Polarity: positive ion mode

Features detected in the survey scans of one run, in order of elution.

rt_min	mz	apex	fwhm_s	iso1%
1.31	130.091	1.0e1	3	-
1.32	161.095	5.2e1	2	-
1.32	113.970	3.5e1	21	-
1.32	130.970	2.7e1	5	-
1.32	114.974	1.3e1	6	-
1.33	104.113	2.4e1	6	-
1.34	166.997	6.2e0	3	-
1.35	143.039	2.6e1	6	-
1.36	222.060	2.2e1	3	-
1.36	128.956	2.2e1	7	-
1.37	242.984	5.1e1	4	-
1.38	285.945	2.0e1	3	-
1.38	227.017	1.7e1	7	-
1.39	130.051	1.3e1	6	-
1.40	115.047	1.2e1	5	-
1.40	154.977	1.0e1	5	-
1.40	281.043	9.1e0	4	-
1.41	189.042	1.7e1	4	-
1.41	261.048	1.5e1	4	-
1.42	273.934	1.5e1	4	-
1.42	134.036	1.1e1	4	-
1.42	314.958	8.1e0	5	-
1.43	104.060	2.7e1	4	-
1.44	434.948	7.1e0	6	-
1.45	141.964	5.0e1	5	-
1.47	405.967	5.0e1	4	-
1.47	464.960	2.4e1	3	-
1.47	320.138	1.6e1	5	-
1.48	130.050	2.2e1	4	-
1.49	337.579	5.7e1	3	-
1.49	187.109	2.6e1	4	-
1.49	568.089	1.9e1	4	-
1.49	115.041	8.1e0	3	-
1.50	157.015	5.0e1	3	-
1.50	215.011	4.4e1	3	-
1.50	291.946	1.9e1	5	-
1.50	203.059	6.1e0	5	-
1.50	298.077	6.1e0	3	-
1.51	201.954	3.4e1	4	-
1.51	235.003	7.1e0	4	-
1.51	229.149	5.5e1	2	-
1.51	287.967	3.8e1	4	-
1.51	261.053	2.2e1	4	-
1.51	346.109	2.0e1	5	-
1.52	277.022	1.9e1	5	-
1.52	145.927	6.1e0	5	-
1.53	147.079	7.1e0	5	-
1.55	158.962	4.1e1	3	-
1.56	113.966	3.6e1	3	-
1.56	158.005	1.1e1	5	-
1.56	115.041	8.0e0	3	-
1.57	158.965	4.8e1	8	-
1.57	130.054	3.0e1	6	-
1.58	143.962	2.2e1	7	-
1.58	170.086	1.8e1	4	-
1.58	154.964	9.7e0	4	-
1.59	128.957	2.8e1	12	-
1.60	322.579	1.0e1	6	-
1.61	158.002	1.3e1	6	-
1.62	514.097	8.1e0	9	-
1.62	259.954	6.1e0	3	-
1.62	228.965	4.4e1	3	-
1.62	281.045	1.0e1	4	-
1.63	139.003	1.6e1	2	-
1.66	114.970	9.8e0	6	-
1.66	147.041	7.1e0	4	-
1.67	115.967	6.1e0	7	-
1.67	121.069	1.4e1	5	-
1.68	275.985	7.1e0	6	-
1.69	182.973	8.4e0	10	-
1.70	159.961	6.1e0	8	-
1.71	142.964	8.9e0	5	-
1.72	156.965	8.1e0	4	-
1.72	297.079	7.1e0	3	-
1.73	643.133	1.9e1	4	-
1.73	514.098	1.5e1	4	-
1.73	104.114	6.1e0	7	-
1.73	130.053	2.1e1	2	-
1.74	127.045	6.6e0	4	-
1.75	158.006	2.5e1	2	-
1.76	117.940	1.6e1	10	-
1.76	145.931	1.5e1	4	-
1.78	135.947	1.0e1	3	-
1.78	163.946	7.1e0	3	-
1.78	114.976	1.0e1	8	-
1.78	118.949	9.1e0	5	-
1.78	137.967	6.1e0	3	-
1.79	159.958	7.5e0	5	-
1.80	186.960	1.8e1	3	-
1.80	144.966	7.1e0	4	-
1.81	130.054	2.4e1	3	-
1.81	514.099	1.9e1	4	-
1.83	360.113	6.1e0	3	-
1.83	245.072	1.5e1	3	-
1.87	612.021	7.1e0	3	-
1.88	241.149	2.7e1	3	-
1.88	298.560	1.5e1	4	-
1.88	102.021	8.9e0	5	-
1.89	407.981	3.0e1	3	-
1.89	230.976	9.1e0	5	-
